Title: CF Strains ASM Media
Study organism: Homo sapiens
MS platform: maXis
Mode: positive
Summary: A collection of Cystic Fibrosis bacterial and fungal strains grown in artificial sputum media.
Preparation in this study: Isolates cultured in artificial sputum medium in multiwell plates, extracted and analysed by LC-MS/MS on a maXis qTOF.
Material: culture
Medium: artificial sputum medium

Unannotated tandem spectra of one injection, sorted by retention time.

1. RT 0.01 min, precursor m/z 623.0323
<mz>540.0057 623.0326 477.9868 558.0146 455.9856 393.9693 413.9746 475.9917 541.0143 415.9702 331.9544 373.9620 478.9890 351.9592 333.9552 391.9801 329.9581 291.9359 395.9675 352.9495 476.9951 496.0058 520.0077 247.9814 411.9708 105.9846 274.9311 168.0014 226.9733 349.9594 125.9919 289.9415 334.9367 416.9607 268.9221 476.0699</mz>
<rel>100 92 34 32 21 20 19 13 12 10 10 9 7 7 7 6 6 6 6 5 5 4 4 4 4 4 4 4 4 4 4 4 4 4 4 4</rel>

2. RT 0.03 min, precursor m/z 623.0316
<mz>623.0307 540.0067 477.9885 558.0184 455.9878 475.9916 393.9698 415.9789 541.0087 331.9549 289.9428 413.9809 351.9580 477.0011 274.9306 457.9799 411.9748 478.9853 395.9669 373.9642 394.9807 540.0745 333.9456 352.9391 311.9481 542.0180 204.9655 212.9150 125.9895 289.9938 391.9839 371.9613 496.0192 292.9261 494.0074 621.0519</mz>
<rel>100 92 50 38 25 16 15 14 14 12 10 8 8 7 7 7 7 7 7 7 6 6 6 6 6 5 5 5 5 5 5 4 4 4 4 4</rel>

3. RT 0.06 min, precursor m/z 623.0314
<mz>540.0055 623.0328 477.9895 558.0152 475.9899 455.9865 415.9717 393.9707 541.0073 331.9551 413.9807 311.9421 290.9344 329.9546 371.9625 457.9848 351.9561 478.9854 395.9642 353.9508 289.9438 411.9810 310.9887 292.9190 456.9813 269.9378 244.9204 232.9264 245.9422 558.1013 227.9860 226.9776 291.9376 559.0203 310.9288 354.9393</mz>
<rel>100 96 41 39 32 26 19 19 16 15 14 10 9 9 9 9 7 7 7 7 6 6 6 6 6 5 5 5 5 4 4 4 4 4 4 4</rel>

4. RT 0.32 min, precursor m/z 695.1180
<mz>622.0270 623.0342 540.0065 624.0245 228.9457 477.9924 558.0120 625.0334 183.0635 186.0747 250.9603 258.0289 396.8103 354.1174 175.9947 259.9804 413.9809 619.4809 455.9824</mz>
<rel>100 15 10 5 5 4 4 4 3 3 3 3 3 3 3 3 2 2 2</rel>

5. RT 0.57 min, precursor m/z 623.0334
<mz>623.0314 540.0062 477.9909 558.0188 475.9909 393.9716 413.9768 455.9868 415.9726 541.0075 478.9927 351.9610 457.9834 353.9582 371.9708 373.9691 267.9458 395.9659 287.9455 331.9534 292.9243 602.0253 269.9384 542.0048 559.0310 497.9879 186.9587 316.9557 494.0115 333.9490 329.9576 125.9910 354.9496 414.9626 206.9629 456.9866</mz>
<rel>100 94 42 35 25 24 20 17 17 15 10 9 9 9 8 8 8 8 6 6 6 6 6 6 6 6 5 5 5 5 5 5 5 5 5 5</rel>

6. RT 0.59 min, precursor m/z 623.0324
<mz>623.0319 540.0061 477.9889 558.0175 455.9869 415.9730 541.0091 393.9688 413.9757 331.9533 395.9659 125.9924 475.9897 478.9876 351.9578 354.9408 414.9670 291.9391 289.9426 167.9990 394.9819 391.9752 329.9562 269.9380 457.9886 373.9635 476.9973 560.0311 248.9119 228.9728 333.9495 416.9557 309.9536 349.9673 109.0457 206.9659</mz>
<rel>100 91 39 27 22 22 20 18 14 14 11 11 10 8 7 7 6 6 6 6 6 6 5 5 5 5 5 5 5 5 5 5 4 4 4 4</rel>

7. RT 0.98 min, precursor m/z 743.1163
<mz>622.0294 122.0948 105.0683 623.0310 622.1056 644.0104 626.1977 558.0213 526.8654 624.1797 622.1813 103.0533</mz>
<rel>100 28 26 18 15 8 7 5 5 5 4 4</rel>

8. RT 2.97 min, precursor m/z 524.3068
<mz>314.1701 217.1161 315.1728 183.1476 169.1301 211.1452 254.1928 87.0981 214.1188 148.0826 349.0935 226.1485 316.1902 311.2116 165.0599 195.1202 367.1264 126.0527 171.1137 199.1842 483.0933 108.0143 284.0366 367.0578 347.2648 350.1045 414.6891 183.1150 315.8827 337.1230 351.2026 120.0790 283.0157 448.0052 179.8612 181.0977</mz>
<rel>100 89 34 27 25 18 18 17 15 14 14 14 14 14 14 14 14 13 13 13 13 13 13 13 13 13 13 12 12 12 12 12 12 12 12 12</rel>

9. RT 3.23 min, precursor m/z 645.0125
<mz>645.0164 330.1584 136.0782 641.9005 415.1779 402.0955 481.7225 201.1248 229.1504 399.0994 315.2048 342.1274 487.2620 340.1447 555.1000 242.1928 278.1111 522.2719 560.5369 302.1399 233.1190 317.1029 588.6732 318.1587 413.1767 460.8281 233.0705 500.2661 641.3738 642.1912 480.2924 534.1596 642.2732 187.1043 270.1136 468.2833</mz>
<rel>100 97 85 84 82 80 80 77 77 77 75 74 72 71 70 69 67 67 67 66 65 65 65 64 64 64 62 61 61 61 60 60 60 59 59 59</rel>

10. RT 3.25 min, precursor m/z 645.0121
<mz>472.2526 290.1399 645.0104 360.0120 406.1597 80.9456 215.1470 173.0539 308.0705 454.2277 308.1054 342.1275 391.1492 282.1770 544.1297 217.0758 400.2145 148.0611 157.1105 324.2330 473.2867 312.1909 559.7466 402.1712 551.1869 413.2292 420.9061 300.1563 462.1306 136.0748 642.2128 258.1573 498.2807 360.1705 416.7767 233.0978</mz>
<rel>100 67 66 62 62 61 60 55 55 54 53 53 53 53 53 52 52 51 51 51 51 50 50 49 49 48 48 47 47 47 47 46 45 44 44 43</rel>

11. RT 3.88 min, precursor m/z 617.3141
<mz>540.0023 477.9854 558.0107 84.0820 476.0166 244.0928 227.9306 219.1365 289.9534 225.1212 319.1911 507.2170 318.1194 393.9786 585.5803 183.1472 269.9370 284.0868 312.9428 475.9879 385.9803 247.9310 290.9251 265.0777 377.0962 411.9811 604.6038 289.1551 614.2501 199.1392 447.2270 489.2075 203.0661 342.1934 132.0776 243.1557</mz>
<rel>100 99 55 47 47 46 44 42 42 40 40 39 38 38 38 38 37 37 37 37 36 36 36 35 34 34 34 34 34 33 32 32 31 31 31 30</rel>

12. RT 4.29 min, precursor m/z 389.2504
<mz>389.2498 149.0205 387.2251 225.1215 252.0645 366.8183 113.0805 149.0488 226.1397 165.8322 294.8419 372.2408 177.0174 248.9904 334.9224 192.9522 298.0798 175.0235 217.1198 193.0019 222.9330 215.1004 249.1127 387.1846 313.1613 190.9554 324.2081 178.0663 274.1770 256.0569 297.0956 268.9422 251.1374 282.0837 379.9665 228.0179</mz>
<rel>100 25 22 17 17 15 14 14 14 13 13 13 12 12 12 12 12 11 11 10 10 10 10 10 9 9 9 9 9 8 8 7 6 6 6 6</rel>

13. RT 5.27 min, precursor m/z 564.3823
<mz>564.3750 166.1625 437.8642 426.9637 374.1184 343.0951 151.0039 336.8166 213.0440 452.9926 269.1898 424.1833 234.2190 321.1797 392.9322 140.0631 222.0715 353.7592 372.2367 377.0232 461.1268 411.8765 405.1826 466.9979 561.3561 169.1716 166.0805 444.9978 539.2577 562.7228 184.0632 562.2749 356.9332 481.2863 560.5416 321.0907</mz>
<rel>100 81 73 70 67 64 62 61 60 60 59 59 58 58 58 54 52 51 50 50 50 49 47 47 47 46 44 44 44 42 40 39 36 36 36 33</rel>

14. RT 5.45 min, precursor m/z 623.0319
<mz>540.0062 623.0309 558.0150 477.9879 475.9911 331.9565 393.9716 455.9880 413.9769 457.9792 415.9746 351.9587 352.9438 289.9381 541.0078 123.9923 287.9512 602.0083 496.0106 478.9882 416.9603 395.9659 560.0173 244.8795 243.9394 254.9289 290.9240 361.0389 266.9313 144.0006 559.0238 598.9285 621.0804 291.9329 354.9355 226.9775</mz>
<rel>100 77 40 26 18 17 13 12 11 10 10 9 9 8 7 7 7 7 6 6 5 5 5 5 5 5 5 4 4 4 4 4 4 4 4 4</rel>

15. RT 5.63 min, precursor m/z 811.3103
<mz>425.1375 426.1386 427.1402 409.1627 296.1686 516.8994 423.0432 723.3147 326.0443 428.1346 496.8722 676.8300 696.9821 137.0544 327.1651 698.7570 370.6862 390.1250 339.7977 181.0796 598.9982 381.1232 521.2111 695.1569 425.2662 425.7706 484.9844 410.1556 716.9771 776.4197 312.9792 658.6357 506.0199 593.6002 645.0038 691.9268</mz>
<rel>100 27 11 8 6 5 5 5 5 5 5 5 5 5 5 5 4 4 4 4 4 4 4 4 4 4 4 4 4 4 4 4 4 4 4 4</rel>

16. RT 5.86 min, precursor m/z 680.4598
<mz>680.4644 622.0287 200.9671 212.9137 140.0679 337.0797 588.3073 277.0648 510.0828 621.0955 264.8341 515.6968 621.9678 440.1138 622.9944 264.7080 421.0411 250.0267 386.1177 623.0341 508.2033 678.5518 300.2392 513.9963 484.0382 495.0161 452.9042 471.8179 97.9902 513.1448 404.0315 618.1463 304.9976 552.8875 629.9103 164.9248</mz>
<rel>100 40 28 25 25 25 23 22 21 21 20 20 20 19 19 18 18 17 17 17 16 16 16 16 15 15 15 15 14 14 14 13 13 13 13 12</rel>

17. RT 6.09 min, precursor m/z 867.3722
<mz>453.1670 454.1729 455.1670 456.1710 455.2555 452.7607 437.1934 626.9507 542.7218 452.5154 457.6934 454.2534 334.9082 373.0355 571.0397 648.0305 455.3290 218.0555 450.3022</mz>
<rel>100 39 11 8 4 3 3 3 3 2 2 2 2 2 2 2 2 2 2</rel>

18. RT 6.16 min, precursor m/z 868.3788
<mz>453.1666 454.1696 437.1861 778.2022 311.2662 262.8353 283.1297 146.9834 685.2635 470.8553 155.0294 622.0617 277.1375 762.0583 780.5220 638.8423 659.2923 730.3818 457.1997 486.8675 595.0913 737.9063 656.9362 747.9410 464.7242 622.0121 644.0180 804.7888 608.6146 606.2726 744.0427 576.1715 847.1946 865.4604 811.0268 119.0835</mz>
<rel>100 27 23 15 14 14 13 13 13 13 12 12 12 11 11 11 11 11 10 10 9 9 9 9 8 8 8 8 8 8 8 8 8 8 7 7</rel>

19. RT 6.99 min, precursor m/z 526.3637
<mz>383.3295 384.3357 142.0243 367.3321 109.0992 147.1199 157.1007 241.1930 356.2205 383.3805 255.2097 133.0988 173.9365 243.8542 259.2436 74.0027 146.1040 265.2096 68.9514 248.2477 485.0141 197.1333 261.2490 312.2721 372.2334 93.0690 159.1184 168.0360 173.1264 365.3124 152.1422 167.9800 199.1424 227.1776 184.1308 285.0330</mz>
<rel>100 36 28 27 14 13 11 11 10 10 9 9 9 9 9 9 9 9 9 9 8 8 8 8 8 7 7 7 7 7 7 7 7 7 7 7</rel>

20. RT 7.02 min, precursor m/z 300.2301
<mz>300.2306 159.0673 172.0758 184.0739 186.0907 185.0951 214.1209 160.0706 286.9728 96.9129 173.0825 58.9409 254.2757 183.9690 174.0729 198.0964 283.2872 298.2030 298.2293 128.8808 174.2198 187.0829 185.0735 133.1057 246.8341</mz>
<rel>100 46 21 16 12 10 10 8 8 7 7 7 7 6 6 6 6 6 5 5 5 5 5 5 5</rel>

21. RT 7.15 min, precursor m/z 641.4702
<mz>343.2212 344.2232 342.8046 336.8862 422.9521 156.0062 338.1425 155.1037 345.1014 181.1246 321.2296 513.8023 255.2083 292.1991 395.1738 349.2721 357.2190 351.2440 368.9955 531.2419 104.1023 201.1926 346.2324 346.2990 426.3152 241.1083 489.2433 198.0721 362.1881 347.1429 264.2747 601.0515 240.8491 345.2418 607.4283 343.9207</mz>
<rel>100 40 17 16 15 14 14 13 13 13 13 12 12 11 11 11 11 11 11 11 10 10 10 10 10 10 9 9 9 9 9 9 8 8 8 8</rel>

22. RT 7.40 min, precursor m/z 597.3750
<mz>319.2233 301.1375 320.2248 595.3812 321.2281 302.1385 317.1455 593.9958 172.1164 320.2743 341.2078 275.9837 297.2533 214.9022 302.0226 279.0569 425.2405 213.1051 425.3922 495.0911 597.3759 359.2281 468.2534 317.2063 347.9248 496.2993 81.8892 283.2836 301.0698 151.8259 395.1422 537.3901 539.1149 151.0798 469.3596 576.3242</mz>
<rel>100 25 20 19 9 4 4 4 4 4 4 3 3 3 3 3 3 3 3 3 3 3 3 3 3 3 3 3 3 3 3 3 3 2 2 2</rel>

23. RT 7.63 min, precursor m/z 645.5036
<mz>345.2379 346.2365 343.2242 345.2808 330.9000 347.2800 317.2094 345.3107 643.3069 192.8307 361.1598 125.0905 198.1365 357.2303 261.2232 307.8615 349.1719 592.2820 177.1073 347.2460 260.8892 264.2585 548.2603 133.0873 324.2583 213.1022 342.2104 163.1425 343.1249 386.2700 628.4592 560.9799 235.1298 319.2307 363.2406 421.2042</mz>
<rel>100 39 38 31 22 18 17 16 16 15 15 15 14 14 14 14 14 14 13 13 13 13 13 12 12 12 12 11 11 11 11 11 11 10 10 10</rel>

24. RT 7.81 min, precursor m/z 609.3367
<mz>609.3366 311.2517 321.2346 309.8700 312.0750 257.0597 371.1789 467.3847 184.0680 111.1146 405.1907 297.2428 322.2458 109.0996 164.0806 512.6760 343.7619 425.3985 343.2172 403.1964 423.1848 124.9992 133.0803 245.1438 255.1128 328.2004 539.1331 148.8668 264.1549 226.1216 315.1871 513.2614 323.2994 378.2361 591.4449 465.1353</mz>
<rel>100 20 18 12 11 10 10 10 10 10 9 9 9 8 8 8 8 8 8 8 8 8 8 8 8 8 8 7 7 7 7 7 7 7 7 6</rel>

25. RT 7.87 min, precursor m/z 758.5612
<mz>184.0732 617.5388 185.0752 272.9606 602.4807 82.9812 661.5985 174.0545 199.1817 402.2196 456.3121 723.6208 206.1032 411.1754 428.8518 724.5809 176.0412 444.2523 521.1601 278.2110 421.2248 344.2823 277.2083 490.0707 126.0529 163.9994 269.1739 681.4238 719.4211 373.9882 566.1335 177.0678 164.9274 323.2748 339.2842 320.2688</mz>
<rel>100 22 13 12 11 11 11 10 10 10 10 10 10 10 10 9 9 9 9 9 9 9 9 9 8 8 8 8 8 8 8 8 8 8 8 8</rel>

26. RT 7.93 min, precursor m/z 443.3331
<mz>443.3320 133.1034 170.0936 123.1306 138.1034 174.9895 324.3122 238.9035 182.9432 187.0122 283.2671 159.0251 385.1849 379.2620 366.1298 204.1104 205.0259 426.3074 335.1665 438.5390 441.3170 139.9198 341.3232</mz>
<rel>100 18 15 15 15 15 14 14 13 13 13 12 12 12 11 11 11 10 9 9 8 8 6</rel>

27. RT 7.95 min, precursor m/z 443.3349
<mz>443.3336 261.1281 344.3081 203.1770 350.2129 305.8906 109.0998 128.0313 262.2460 189.0128 189.0675 88.1086 341.3378 182.9539 221.2313 244.0777 441.1696 321.2300 386.2623 399.2401 257.9564 267.1231 379.3548 387.1536 336.1680 96.0888 337.1820 398.1196 343.1361 350.9536 359.2434 439.8929 440.9024</mz>
<rel>100 19 16 16 13 13 12 12 12 11 11 11 11 10 10 10 10 10 10 10 9 9 9 9 8 8 8 8 8 8 7 7 6</rel>

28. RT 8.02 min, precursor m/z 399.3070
<mz>399.3101 264.2726 131.0836 97.0793 397.2870 242.2549 339.2255 265.2701 218.1140 337.2001 148.1111 143.0837 354.3618 163.2086 303.2988 313.3303 258.9438 333.3273 381.2193 184.0657 313.2177 354.9571 341.2054 362.2260 244.7956 169.1562</mz>
<rel>100 20 15 13 13 13 13 12 12 12 11 11 10 10 10 10 10 10 9 9 9 9 9 8 6 6</rel>

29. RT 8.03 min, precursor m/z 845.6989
<mz>184.0731 661.6221 185.0770 186.0763 98.9865 808.0005 325.2148 662.6141 327.0026 435.0323 184.2117 378.2520 304.2655 151.1458 274.9709 368.2170 370.1650 618.6158 644.4268 689.6523 824.4825 637.2256 814.1663 138.0496 647.6100 668.6047 703.6931 492.3571 635.3904 662.6656 705.6561 740.0302 784.5761 644.6287 644.0131 313.0488</mz>
<rel>100 23 21 17 15 14 13 13 13 12 11 10 10 10 10 10 10 9 9 9 9 9 9 9 9 9 9 9 9 9 9 9 9 8 8 8</rel>

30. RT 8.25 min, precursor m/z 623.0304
<mz>623.0319 540.0057 477.9883 415.9710 558.0166 393.9724 475.9987 287.9498 334.9263 541.0161 455.9866 559.0273 196.8571 308.7448 351.9689 126.0045 228.9166 289.9398 621.3386 133.0598 413.9740 520.0065 229.9675 537.9944 349.9585 367.9884 224.0909 417.0110 269.1935 331.9545 476.9922 497.0044 542.6569 191.9678 332.9901 586.1495</mz>
<rel>100 94 51 51 39 23 20 18 16 16 15 14 12 12 11 11 11 11 11 10 10 10 10 10 10 10 10 10 9 9 9 9 9 9 9 9</rel>

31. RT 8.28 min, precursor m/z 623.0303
<mz>540.0023 623.0298 558.0172 477.9885 457.9792 393.9680 475.9933 541.0042 415.9715 413.9711 455.9820 125.9902 349.9594 481.3951 373.9991 394.9522 433.9729 541.9908 519.9922 494.0026 77.9898 168.0126 248.9839 332.9314 123.9922 208.9642 395.9578 478.9777 495.5773 606.9869 151.1138 246.9180 311.2467 287.9375 606.4581 293.9787</mz>
<rel>100 90 35 26 21 16 14 14 14 14 13 12 11 11 11 11 9 9 9 8 8 8 8 8 8 8 8 8 8 7 7 7 7 7 7 7</rel>

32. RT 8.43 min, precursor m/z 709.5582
<mz>353.2661 379.2831 380.2845 184.0715 351.2538 379.3321 104.0741 256.0796 566.5303 243.1007 354.2663 258.9698 569.2554 273.1778 165.0093 352.7066 375.2006 378.2913 495.2823 216.8596 340.1493 377.2403 193.1459 95.9039 138.0521 394.8743 677.1036 582.2773 407.2110 162.0882 382.8012 553.3512 707.2899 377.3175 297.2779 356.1496</mz>
<rel>100 82 33 16 11 9 7 7 7 7 7 6 6 6 6 6 6 6 6 6 6 6 5 5 5 5 5 5 5 5 5 5 5 5 5 5</rel>

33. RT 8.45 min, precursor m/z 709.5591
<mz>379.2810 353.2665 354.2691 353.3207 380.2846 146.0933 349.2222 381.2892 120.9719 244.8923 306.2734 204.7728 222.8755 166.8657 181.0847 669.2842 355.2679 185.0709 431.3463 707.4482 211.9983 377.2981 706.4440 184.0742 91.0133 242.9736 351.2813 359.2739 317.2593 706.5867 299.0077 375.9170 405.2876 554.2538 205.1570 304.3144</mz>
<rel>100 89 25 16 10 7 7 7 6 6 6 5 5 5 5 5 5 5 5 4 4 4 4 4 4 4 4 4 4 4 4 4 4 4 4 4</rel>

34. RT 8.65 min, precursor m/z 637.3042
<mz>581.2427 337.0271 582.2451 525.1820 264.2698 637.3047 252.2681 526.1805 325.2138 583.2465 393.0864 620.5889 395.2176 261.0242 188.0439 167.8557 291.2248 469.1196 175.1288 277.1443 381.3980 447.2910 184.0688 233.1778 411.0988 580.9965 164.9274 311.2859 209.0762 635.3605 450.0701 312.3108 250.2437 325.2615 443.3393 488.3163</mz>
<rel>100 70 57 51 50 30 28 24 22 21 20 19 17 17 16 16 16 15 15 15 15 15 15 14 14 14 14 14 14 14 13 12 12 12 12 12</rel>

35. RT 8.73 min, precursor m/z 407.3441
<mz>407.3420 184.0732 264.2698 96.0791 145.0978 265.3134 141.0910 337.1968 197.1223 82.9831 121.0637 227.1366 242.2428 151.1460 185.0757 347.1952 98.9846 182.0835 265.2691 368.3853 147.1138 237.1339 247.9316 405.1714 86.0938 309.1257 380.1181 142.0513 341.1837 267.9687 161.1303 265.1774</mz>
<rel>100 52 32 14 13 13 12 12 12 12 11 11 11 11 11 11 10 10 9 9 9 9 9 9 8 8 8 8 8 6 5 5</rel>

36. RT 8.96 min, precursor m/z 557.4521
<mz>301.2104 302.2155 203.1091 517.3325 303.2265 453.2007 137.0960 302.2619 254.9609 301.3116 321.2052 282.2810 118.0856 144.0628 115.0423 219.2371 223.0565 273.2005 141.0272 138.1805 243.2803 450.2221 251.1440 342.2346 555.3398 137.0541 225.0620 299.2093 511.3455 118.1483 145.9010 343.2283 398.3618 554.2786 519.2695 146.0548</mz>
<rel>100 30 9 9 9 9 8 7 7 7 7 7 7 7 6 6 6 6 6 6 6 6 6 6 6 6 6 6 6 5 5 5 5 5 5 5</rel>

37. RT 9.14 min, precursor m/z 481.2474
<mz>481.2474 275.0835 425.1835 293.0936 115.0615 95.0828 337.2075 441.3282 155.0146 188.0738 253.2116 353.8307 342.2050 398.2148 276.0797 184.8842 425.4416 198.0806 407.1703 369.1140 426.1880 223.1306 441.2936 442.3082 197.0439 316.1517 387.9871 479.3741 201.0348 226.1757 383.3648 423.2140 427.2969 252.1056 325.1360 381.1766</mz>
<rel>100 19 15 10 9 8 8 8 8 7 7 7 6 6 6 6 6 6 6 6 5 5 5 5 5 5 5 5 5 5 5 5 5 5 4 4</rel>

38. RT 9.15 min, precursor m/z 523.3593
<mz>481.2470 523.3621 482.2512 481.3224 204.1898 95.0840 483.2906 211.0914 279.2298 127.1063 130.0841 229.0970 336.3684 239.1615 328.1935 425.4088 162.9090 140.0609 209.0842 273.2003 268.2711 479.3568 360.0463 481.1080 278.1313 521.4141 335.2573 275.0764 381.3026 521.3455 382.3769 155.0072 213.0993 328.2260 353.2028 301.1424</mz>
<rel>100 35 34 19 13 13 12 12 12 12 11 11 11 11 11 11 10 10 10 10 10 10 10 10 9 9 9 9 9 8 8 7 7 7 7 7</rel>

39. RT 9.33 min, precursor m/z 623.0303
<mz>623.0317 540.0052 477.9847 558.0124 415.9702 393.9708 455.9945 475.9909 332.9351 413.9726 416.9595 541.0053 309.9554 268.9811 329.9658 352.0257 493.9988 351.9573 420.8489 477.1521 353.9476 264.2655 330.3394 478.9756 207.9793 533.8839 115.0762 312.3318 331.9554 392.9676 248.9118 289.9357 373.9557 545.6516 290.9215 352.9483</mz>
<rel>100 73 34 21 19 18 17 15 15 13 12 11 10 10 10 10 10 9 9 9 9 9 9 9 9 9 8 8 8 8 8 8 8 8 7 7</rel>

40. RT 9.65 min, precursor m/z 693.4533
<mz>693.4544 551.5022 552.5031 505.3487 282.2823 437.2108 690.4559 691.5076 549.4768 270.1562 177.1707 211.0916 313.2702 393.2476 506.3339 227.1229 435.2102 545.4660 217.1256 519.4047 550.4881 596.4982 46.9690 111.0769 407.0416 552.5476 689.1873 365.1524 399.2028 211.1362 242.2857 439.2589 483.4169 409.2383 210.8532 689.4989</mz>
<rel>100 34 30 22 19 18 17 14 12 10 10 9 9 9 9 8 8 8 8 8 8 8 8 8 8 8 8 8 8 7 7 7 7 7 7 7</rel>
